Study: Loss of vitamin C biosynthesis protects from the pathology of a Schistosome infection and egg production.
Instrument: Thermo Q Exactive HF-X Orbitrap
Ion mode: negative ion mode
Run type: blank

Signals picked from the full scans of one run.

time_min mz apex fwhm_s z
5.22 138.987 1.1e5 15 -
5.22 181.051 7.7e4 8 -
5.22 172.106 5.9e4 45 -
5.22 132.982 5.6e4 12 -
5.22 196.073 5.5e4 10 -
5.22 167.035 5.2e4 9 -
5.22 360.990 4.8e4 13 -
5.24 135.045 1.7e6 39 -
5.24 215.065 3.7e5 9 -
5.24 238.994 1.1e5 13 -
5.24 181.009 1.1e5 13 -
5.24 246.981 1.0e5 10 -
5.24 170.080 9.6e4 12 -
5.24 146.969 8.7e4 13 -
5.24 134.036 7.8e4 21 -
5.24 344.958 7.0e4 9 -
5.24 278.987 6.9e4 5 -
5.24 220.945 6.7e4 8 -
5.24 270.216 6.2e4 22 -
5.24 278.929 6.2e4 10 -
5.24 156.955 4.8e4 17 -
5.26 94.981 1.5e6 3 -
5.26 212.091 8.8e5 9 1
5.26 232.975 8.2e5 5 -
5.26 172.958 6.7e5 5 -
5.26 132.868 4.0e5 14 -
5.26 173.045 3.7e5 10 -
5.26 203.023 3.7e5 41 -
5.26 134.865 2.6e5 13 -
5.26 228.064 2.5e5 13 -
5.26 259.074 2.2e5 10 -
5.26 154.947 1.9e5 6 -
5.26 288.077 1.8e5 9 -
5.26 283.029 1.7e5 16 -
5.26 272.099 1.7e5 10 -
5.26 299.006 1.2e5 15 -
5.26 283.164 1.1e5 7 -
5.26 220.996 5.7e4 27 -
5.26 294.094 5.6e4 8 -
5.26 254.961 5.5e4 6 -
5.26 276.936 5.0e4 22 -
5.27 151.040 3.3e5 10 -
5.27 335.069 7.9e4 14 -
5.27 105.019 7.2e4 9 -
5.27 179.029 6.3e4 7 -
5.27 203.030 5.3e4 12 -
5.27 354.102 5.0e4 9 -
5.29 148.015 1.7e5 6 -
5.29 248.057 1.5e5 11 -
5.29 283.255 1.3e5 8 -
5.29 134.866 1.1e5 13 -
5.29 142.999 9.7e4 8 -
5.29 242.101 9.3e4 9 -
5.29 116.972 8.4e4 6 -
5.29 275.047 8.4e4 9 -
5.29 215.006 6.7e4 6 -
5.31 79.957 1.6e6 3 -
5.31 179.958 9.1e5 5 -
5.31 233.017 2.4e5 6 -
5.31 254.016 2.0e5 24 -
5.31 119.059 1.9e5 28 -
5.31 255.308 1.7e5 46 -
5.31 187.001 1.1e5 13 -
5.31 271.228 1.0e5 23 -
5.31 137.967 8.5e4 8 -
5.31 139.004 6.2e4 21 -
5.31 151.051 4.8e4 29 -
5.33 172.830 1.3e6 5 -
5.33 197.852 1.0e6 5 -
5.33 89.040 7.3e5 6 -
5.33 195.855 7.2e5 5 -
5.33 174.829 5.5e5 3 -
5.33 172.832 4.2e5 5 -
5.33 174.827 2.8e5 3 -
5.33 130.091 1.4e5 8 -
5.33 201.058 1.1e5 6 -
5.33 165.067 7.5e4 14 -
5.35 293.028 1.5e6 10 -
5.35 287.008 7.6e5 10 -
5.35 228.848 3.9e5 5 -
5.35 173.093 1.3e5 8 -
5.35 100.004 1.1e5 69 -
5.35 176.093 9.5e4 22 -
5.37 390.930 2.9e5 7 -
5.37 210.901 1.9e5 13 -
5.37 231.036 1.6e5 15 -
5.37 133.031 1.6e5 11 -
5.37 134.973 1.0e5 8 -
5.37 233.155 7.1e4 21 -
5.39 140.035 1.3e5 14 -
5.39 114.024 1.2e5 6 -
5.39 77.822 9.7e4 6 -
5.39 373.108 8.6e4 5 -
5.41 225.435 3.9e5 27 -
5.41 352.866 1.8e5 8 -
5.41 544.866 1.8e5 7 -
5.41 89.020 1.2e5 14 -
5.41 145.087 1.1e5 9 -
5.41 186.048 7.0e4 8 -
5.43 426.897 6.2e5 11 -
